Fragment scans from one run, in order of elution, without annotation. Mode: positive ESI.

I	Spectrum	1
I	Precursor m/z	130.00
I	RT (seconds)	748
peak_mz | RelativeIntensity
--- | ---
84.082 | 1.00
//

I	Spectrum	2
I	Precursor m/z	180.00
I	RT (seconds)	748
peak_mz | RelativeIntensity
--- | ---
122.972 | 1.00
134.103 | 0.52
//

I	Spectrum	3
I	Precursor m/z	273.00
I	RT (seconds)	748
peak_mz | RelativeIntensity
--- | ---
255.055 | 1.00
255.253 | 0.54
246.012 | 0.53
156.977 | 0.38
145.103 | 0.36
255.214 | 0.33
190.060 | 0.26
79.054 | 0.23
171.116 | 0.20
151.002 | 0.18
131.080 | 0.17
81.072 | 0.17
122.968 | 0.17
217.979 | 0.17
98.975 | 0.15
173.011 | 0.15
172.014 | 0.15
170.997 | 0.15
133.094 | 0.13
255.203 | 0.12
112.988 | 0.12
252.124 | 0.12
//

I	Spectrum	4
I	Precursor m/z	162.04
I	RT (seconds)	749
peak_mz | RelativeIntensity
--- | ---
73.027 | 1.00
116.067 | 0.51
70.065 | 0.13
144.069 | 0.07
72.040 | 0.05
//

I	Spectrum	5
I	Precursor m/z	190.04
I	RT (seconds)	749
peak_mz | RelativeIntensity
--- | ---
148.902 | 1.00
//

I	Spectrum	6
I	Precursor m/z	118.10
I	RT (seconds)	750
peak_mz | RelativeIntensity
--- | ---
58.065 | 1.00
59.072 | 0.25
72.936 | 0.10
55.935 | 0.05
71.929 | 0.03
59.929 | 0.03
56.050 | 0.03
57.891 | 0.03
89.937 | 0.02
//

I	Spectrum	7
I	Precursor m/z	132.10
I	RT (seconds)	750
peak_mz | RelativeIntensity
--- | ---
62.927 | 1.00
73.936 | 0.65
103.954 | 0.36
72.937 | 0.33
72.931 | 0.27
88.017 | 0.15
//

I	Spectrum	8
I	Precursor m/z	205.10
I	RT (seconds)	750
peak_mz | RelativeIntensity
--- | ---
149.021 | 1.00
131.088 | 0.59
79.056 | 0.31
91.051 | 0.29
93.071 | 0.25
117.061 | 0.19
85.030 | 0.16
79.047 | 0.15
95.087 | 0.13
91.058 | 0.12
158.081 | 0.11
131.080 | 0.10
121.096 | 0.09
119.091 | 0.09
67.053 | 0.07
//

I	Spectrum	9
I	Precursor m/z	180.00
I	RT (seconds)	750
peak_mz | RelativeIntensity
--- | ---
177.924 | 1.00
//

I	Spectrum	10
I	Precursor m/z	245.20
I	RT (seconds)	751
peak_mz | RelativeIntensity
--- | ---
157.100 | 1.00
143.088 | 0.95
129.067 | 0.71
156.095 | 0.57
95.087 | 0.56
227.179 | 0.52
55.054 | 0.51
181.110 | 0.46
98.100 | 0.45
115.056 | 0.37
101.053 | 0.34
133.100 | 0.26
131.080 | 0.26
128.063 | 0.26
117.067 | 0.25
91.052 | 0.22
84.095 | 0.21
184.120 | 0.15
131.088 | 0.13
121.097 | 0.13
97.060 | 0.11
79.053 | 0.10
//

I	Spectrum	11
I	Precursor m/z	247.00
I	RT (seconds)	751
peak_mz | RelativeIntensity
--- | ---
229.144 | 1.00
133.102 | 0.36
55.052 | 0.23
119.082 | 0.17
115.955 | 0.17
171.110 | 0.15
124.090 | 0.13
121.097 | 0.13
201.121 | 0.11
131.091 | 0.04
69.071 | 0.03
//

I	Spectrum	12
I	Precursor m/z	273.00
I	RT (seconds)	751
peak_mz | RelativeIntensity
--- | ---
213.166 | 1.00
252.120 | 0.60
119.087 | 0.54
79.060 | 0.50
161.121 | 0.47
255.214 | 0.45
255.148 | 0.45
135.118 | 0.43
245.151 | 0.39
211.175 | 0.36
119.913 | 0.34
147.115 | 0.34
93.072 | 0.30
255.205 | 0.30
197.156 | 0.26
173.958 | 0.25
169.103 | 0.24
163.973 | 0.24
91.056 | 0.24
81.071 | 0.23
255.186 | 0.20
175.156 | 0.16
//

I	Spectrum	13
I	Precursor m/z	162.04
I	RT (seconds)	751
peak_mz | RelativeIntensity
--- | ---
73.027 | 1.00
116.074 | 0.19
144.062 | 0.09
70.064 | 0.09
116.061 | 0.05
99.968 | 0.04
77.035 | 0.04
//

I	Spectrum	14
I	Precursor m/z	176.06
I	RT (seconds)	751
peak_mz | RelativeIntensity
--- | ---
160.109 | 1.00
//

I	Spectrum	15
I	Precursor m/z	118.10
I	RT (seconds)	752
peak_mz | RelativeIntensity
--- | ---
58.065 | 1.00
59.072 | 0.23
72.937 | 0.13
76.936 | 0.03
56.944 | 0.03
71.929 | 0.02
59.935 | 0.02
89.937 | 0.02
//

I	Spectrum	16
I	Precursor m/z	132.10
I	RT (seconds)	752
peak_mz | RelativeIntensity
--- | ---
62.929 | 1.00
73.937 | 0.40
72.938 | 0.27
103.952 | 0.18
72.930 | 0.15
//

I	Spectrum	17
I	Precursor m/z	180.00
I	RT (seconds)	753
peak_mz | RelativeIntensity
--- | ---
93.969 | 1.00
92.060 | 0.99
73.028 | 0.66
108.083 | 0.54
91.055 | 0.49
//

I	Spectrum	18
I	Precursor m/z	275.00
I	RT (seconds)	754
peak_mz | RelativeIntensity
--- | ---
257.178 | 1.00
171.098 | 0.40
143.079 | 0.28
105.069 | 0.27
257.158 | 0.22
266.081 | 0.20
201.165 | 0.20
155.086 | 0.15
239.166 | 0.14
129.073 | 0.14
201.174 | 0.13
159.119 | 0.12
55.051 | 0.11
125.094 | 0.10
107.089 | 0.10
229.159 | 0.09
226.049 | 0.09
185.130 | 0.08
229.195 | 0.07
56.058 | 0.05
187.145 | 0.04
147.123 | 0.04
//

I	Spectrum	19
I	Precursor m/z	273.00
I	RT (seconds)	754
peak_mz | RelativeIntensity
--- | ---
228.196 | 1.00
255.233 | 0.75
145.098 | 0.44
137.136 | 0.43
159.122 | 0.39
105.063 | 0.37
135.116 | 0.36
121.096 | 0.34
255.206 | 0.33
131.085 | 0.30
206.975 | 0.30
204.977 | 0.30
185.135 | 0.28
95.084 | 0.28
55.053 | 0.27
163.968 | 0.27
129.070 | 0.27
215.145 | 0.23
119.079 | 0.23
175.132 | 0.21
92.057 | 0.20
143.085 | 0.19
//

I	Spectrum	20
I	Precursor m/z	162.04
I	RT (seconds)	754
peak_mz | RelativeIntensity
--- | ---
73.028 | 1.00
116.072 | 0.54
70.064 | 0.15
144.059 | 0.10
//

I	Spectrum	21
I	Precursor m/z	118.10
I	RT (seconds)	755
peak_mz | RelativeIntensity
--- | ---
58.064 | 1.00
59.073 | 0.23
72.936 | 0.14
71.927 | 0.06
59.930 | 0.06
89.937 | 0.05
76.932 | 0.05
61.926 | 0.05
55.934 | 0.03
//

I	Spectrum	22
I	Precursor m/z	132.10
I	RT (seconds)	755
peak_mz | RelativeIntensity
--- | ---
62.927 | 1.00
103.952 | 0.46
72.935 | 0.45
72.927 | 0.30
73.937 | 0.24
86.094 | 0.13
90.942 | 0.07
62.980 | 0.06
//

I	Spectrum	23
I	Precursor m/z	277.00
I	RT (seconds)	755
peak_mz | RelativeIntensity
--- | ---
235.168 | 1.00
179.107 | 0.30
177.087 | 0.12
161.094 | 0.11
177.926 | 0.10
179.943 | 0.10
219.140 | 0.09
259.098 | 0.08
123.045 | 0.08
231.168 | 0.06
115.055 | 0.05
171.136 | 0.05
157.102 | 0.05
129.071 | 0.04
57.067 | 0.04
81.068 | 0.04
126.020 | 0.04
218.065 | 0.04
217.158 | 0.04
105.071 | 0.04
180.044 | 0.04
176.931 | 0.04
//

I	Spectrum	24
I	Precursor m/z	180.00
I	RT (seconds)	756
peak_mz | RelativeIntensity
--- | ---
73.026 | 1.00
73.034 | 0.40
//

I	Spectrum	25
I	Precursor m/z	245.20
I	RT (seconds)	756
peak_mz | RelativeIntensity
--- | ---
227.180 | 1.00
175.144 | 0.48
157.104 | 0.38
158.114 | 0.30
182.159 | 0.24
145.103 | 0.22
129.074 | 0.21
121.099 | 0.20
71.049 | 0.05
//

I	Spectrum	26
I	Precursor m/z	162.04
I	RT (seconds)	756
peak_mz | RelativeIntensity
--- | ---
73.027 | 1.00
116.070 | 0.39
70.066 | 0.25
68.051 | 0.05
//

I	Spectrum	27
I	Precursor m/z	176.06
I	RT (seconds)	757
peak_mz | RelativeIntensity
--- | ---
160.108 | 1.00
//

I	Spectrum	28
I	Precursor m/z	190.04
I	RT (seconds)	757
peak_mz | RelativeIntensity
--- | ---
190.160 | 1.00
//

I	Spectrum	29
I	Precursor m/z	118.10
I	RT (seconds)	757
peak_mz | RelativeIntensity
--- | ---
58.064 | 1.00
59.073 | 0.28
72.937 | 0.18
76.931 | 0.10
55.934 | 0.08
59.929 | 0.06
57.933 | 0.03
//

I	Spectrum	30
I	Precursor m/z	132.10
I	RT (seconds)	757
peak_mz | RelativeIntensity
--- | ---
62.930 | 1.00
103.958 | 0.47
63.926 | 0.46
71.927 | 0.29
90.937 | 0.22
//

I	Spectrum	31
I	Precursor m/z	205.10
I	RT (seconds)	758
peak_mz | RelativeIntensity
--- | ---
159.119 | 1.00
149.026 | 0.97
189.075 | 0.73
177.089 | 0.70
145.097 | 0.64
93.068 | 0.51
131.094 | 0.45
187.144 | 0.36
164.016 | 0.34
129.073 | 0.30
91.053 | 0.19
//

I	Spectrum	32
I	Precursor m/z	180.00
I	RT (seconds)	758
peak_mz | RelativeIntensity
--- | ---
180.173 | 1.00
180.080 | 0.75
180.140 | 0.50
180.108 | 0.25
//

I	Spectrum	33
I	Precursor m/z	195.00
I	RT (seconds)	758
peak_mz | RelativeIntensity
--- | ---
167.072 | 1.00
77.041 | 0.42
149.058 | 0.40
121.028 | 0.38
95.049 | 0.34
163.069 | 0.14
136.047 | 0.13
135.044 | 0.13
107.086 | 0.11
163.082 | 0.10
135.124 | 0.08
121.108 | 0.08
95.056 | 0.07
67.054 | 0.06
65.035 | 0.06
165.073 | 0.05
91.056 | 0.03
//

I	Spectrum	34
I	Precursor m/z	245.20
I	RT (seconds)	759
peak_mz | RelativeIntensity
--- | ---
129.071 | 1.00
227.184 | 0.71
210.162 | 0.29
156.978 | 0.25
133.101 | 0.23
124.989 | 0.15
145.102 | 0.12
200.051 | 0.10
157.096 | 0.08
145.113 | 0.08
//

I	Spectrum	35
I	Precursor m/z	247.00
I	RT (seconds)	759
peak_mz | RelativeIntensity
--- | ---
229.147 | 1.00
171.108 | 0.23
229.131 | 0.23
229.189 | 0.12
156.100 | 0.10
147.111 | 0.07
141.071 | 0.07
105.070 | 0.06
229.022 | 0.06
117.066 | 0.04
107.082 | 0.04
97.102 | 0.04
95.083 | 0.04
125.089 | 0.02
//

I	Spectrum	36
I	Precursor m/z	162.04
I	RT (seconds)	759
peak_mz | RelativeIntensity
--- | ---
73.027 | 1.00
116.070 | 0.99
70.066 | 0.25
132.085 | 0.10
146.091 | 0.03
77.038 | 0.03
//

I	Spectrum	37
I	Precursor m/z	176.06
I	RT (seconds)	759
peak_mz | RelativeIntensity
--- | ---
146.096 | 1.00
//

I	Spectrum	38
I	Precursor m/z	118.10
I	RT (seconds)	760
peak_mz | RelativeIntensity
--- | ---
58.066 | 1.00
59.073 | 0.28
72.937 | 0.20
76.932 | 0.16
59.932 | 0.08
71.929 | 0.07
89.937 | 0.07
55.936 | 0.04
//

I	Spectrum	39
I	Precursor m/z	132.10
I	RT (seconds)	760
peak_mz | RelativeIntensity
--- | ---
62.929 | 1.00
55.931 | 0.11
89.940 | 0.09
71.928 | 0.04
//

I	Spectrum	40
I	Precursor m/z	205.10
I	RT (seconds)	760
peak_mz | RelativeIntensity
--- | ---
159.116 | 1.00
129.064 | 0.60
123.084 | 0.59
121.100 | 0.48
91.054 | 0.25
161.131 | 0.22
149.024 | 0.22
118.064 | 0.19
105.074 | 0.14
91.063 | 0.08
//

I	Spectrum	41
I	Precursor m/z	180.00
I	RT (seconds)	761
peak_mz | RelativeIntensity
--- | ---
108.085 | 1.00
73.032 | 0.55
//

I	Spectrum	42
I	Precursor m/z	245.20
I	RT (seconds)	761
peak_mz | RelativeIntensity
--- | ---
227.137 | 1.00
157.106 | 0.74
181.179 | 0.60
183.116 | 0.30
141.071 | 0.27
119.077 | 0.24
227.180 | 0.22
119.085 | 0.12
199.144 | 0.10
171.114 | 0.10
147.120 | 0.09
83.086 | 0.07
79.053 | 0.07
//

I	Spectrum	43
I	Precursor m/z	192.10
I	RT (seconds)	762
peak_mz | RelativeIntensity
--- | ---
77.039 | 1.00
119.047 | 0.83
//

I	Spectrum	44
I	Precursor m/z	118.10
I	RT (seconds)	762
peak_mz | RelativeIntensity
--- | ---
58.064 | 1.00
59.071 | 0.25
72.938 | 0.23
76.932 | 0.17
55.934 | 0.07
59.929 | 0.07
71.928 | 0.06
89.939 | 0.06
//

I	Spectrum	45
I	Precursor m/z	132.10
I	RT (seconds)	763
peak_mz | RelativeIntensity
--- | ---
62.929 | 1.00
72.937 | 0.68
71.929 | 0.42
103.965 | 0.41
61.928 | 0.35
73.936 | 0.22
103.950 | 0.10
102.945 | 0.10
90.942 | 0.10
86.096 | 0.09
//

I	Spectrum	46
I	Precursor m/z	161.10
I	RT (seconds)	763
peak_mz | RelativeIntensity
--- | ---
131.084 | 1.00
119.083 | 0.78
161.103 | 0.64
105.067 | 0.60
115.053 | 0.47
74.933 | 0.41
91.052 | 0.41
129.065 | 0.24
133.099 | 0.22
117.070 | 0.12
133.068 | 0.09
65.038 | 0.09
146.082 | 0.06
133.059 | 0.06
//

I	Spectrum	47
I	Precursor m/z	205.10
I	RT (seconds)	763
peak_mz | RelativeIntensity
--- | ---
149.024 | 1.00
129.069 | 0.70
121.098 | 0.60
119.087 | 0.60
115.052 | 0.59
105.072 | 0.56
149.040 | 0.50
131.080 | 0.47
133.102 | 0.32
129.074 | 0.31
205.098 | 0.20
91.067 | 0.13
//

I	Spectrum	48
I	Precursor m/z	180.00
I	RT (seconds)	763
peak_mz | RelativeIntensity
--- | ---
122.108 | 1.00
108.078 | 0.63
//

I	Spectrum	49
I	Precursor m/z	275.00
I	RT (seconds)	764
peak_mz | RelativeIntensity
--- | ---
257.170 | 1.00
257.153 | 0.96
145.105 | 0.48
171.100 | 0.39
105.071 | 0.36
197.134 | 0.35
55.051 | 0.33
125.094 | 0.31
211.156 | 0.29
175.147 | 0.26
149.054 | 0.24
183.104 | 0.20
171.075 | 0.20
147.118 | 0.18
135.121 | 0.17
257.118 | 0.16
239.174 | 0.15
229.195 | 0.15
185.134 | 0.14
257.196 | 0.08
229.164 | 0.08
215.187 | 0.07
//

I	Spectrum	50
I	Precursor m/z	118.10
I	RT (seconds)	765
peak_mz | RelativeIntensity
--- | ---
58.064 | 1.00
59.073 | 0.29
72.935 | 0.19
71.929 | 0.08
76.935 | 0.08
59.930 | 0.05
61.927 | 0.04
55.931 | 0.03
89.937 | 0.03
//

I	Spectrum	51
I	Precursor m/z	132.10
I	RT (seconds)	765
peak_mz | RelativeIntensity
--- | ---
62.928 | 1.00
103.953 | 0.34
102.955 | 0.21
73.941 | 0.20
72.927 | 0.12
61.927 | 0.11
//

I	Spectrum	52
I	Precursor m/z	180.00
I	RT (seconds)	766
peak_mz | RelativeIntensity
--- | ---
136.073 | 1.00
120.090 | 0.94
//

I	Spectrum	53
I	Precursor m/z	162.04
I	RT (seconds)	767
peak_mz | RelativeIntensity
--- | ---
73.029 | 1.00
116.072 | 0.49
146.095 | 0.14
106.070 | 0.13
70.067 | 0.13
88.077 | 0.07
144.069 | 0.06
134.073 | 0.03
119.085 | 0.03
//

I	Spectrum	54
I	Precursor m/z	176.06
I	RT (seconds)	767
peak_mz | RelativeIntensity
--- | ---
176.061 | 1.00
160.109 | 0.16
//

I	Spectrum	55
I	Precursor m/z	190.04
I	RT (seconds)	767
peak_mz | RelativeIntensity
--- | ---
92.061 | 1.00
//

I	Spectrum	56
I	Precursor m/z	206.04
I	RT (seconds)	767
peak_mz | RelativeIntensity
--- | ---
73.029 | 1.00
119.086 | 0.85
//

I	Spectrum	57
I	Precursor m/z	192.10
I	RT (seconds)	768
peak_mz | RelativeIntensity
--- | ---
132.088 | 1.00
//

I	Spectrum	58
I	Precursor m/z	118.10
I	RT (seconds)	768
peak_mz | RelativeIntensity
--- | ---
58.064 | 1.00
59.072 | 0.34
59.930 | 0.10
72.937 | 0.09
76.932 | 0.07
71.930 | 0.04
57.932 | 0.04
89.939 | 0.03
//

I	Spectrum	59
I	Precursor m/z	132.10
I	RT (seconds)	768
peak_mz | RelativeIntensity
--- | ---
62.929 | 1.00
58.069 | 0.24
71.935 | 0.18
103.955 | 0.16
72.940 | 0.13
90.943 | 0.05
//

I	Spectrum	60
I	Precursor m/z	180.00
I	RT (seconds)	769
peak_mz | RelativeIntensity
--- | ---
180.108 | 1.00
180.179 | 0.86
//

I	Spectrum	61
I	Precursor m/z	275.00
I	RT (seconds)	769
peak_mz | RelativeIntensity
--- | ---
171.101 | 1.00
257.181 | 0.81
197.134 | 0.52
239.158 | 0.46
257.169 | 0.40
145.103 | 0.39
257.148 | 0.36
115.050 | 0.32
97.099 | 0.29
239.138 | 0.23
229.130 | 0.22
95.085 | 0.19
155.088 | 0.18
79.053 | 0.18
125.094 | 0.17
159.115 | 0.12
158.123 | 0.12
157.093 | 0.12
215.150 | 0.07
167.088 | 0.06
//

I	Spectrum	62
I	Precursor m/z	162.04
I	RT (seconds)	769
peak_mz | RelativeIntensity
--- | ---
73.027 | 1.00
116.070 | 0.25
72.044 | 0.11
70.067 | 0.08
99.969 | 0.07
70.060 | 0.04
144.067 | 0.04
//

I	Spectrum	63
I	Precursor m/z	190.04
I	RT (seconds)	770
peak_mz | RelativeIntensity
--- | ---
131.892 | 1.00
//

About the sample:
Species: Mus musculus
Acquired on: ABI Sciex 5600 TripleTOF
Sample: genotype: Ahr heterozygous (Ahr+/-); treatment: none (chow diet); material: serum; chromatography: Reversed phase; ACQUITY UPLC BEH C18 (100 x 2.1mm,1.7um)
Project: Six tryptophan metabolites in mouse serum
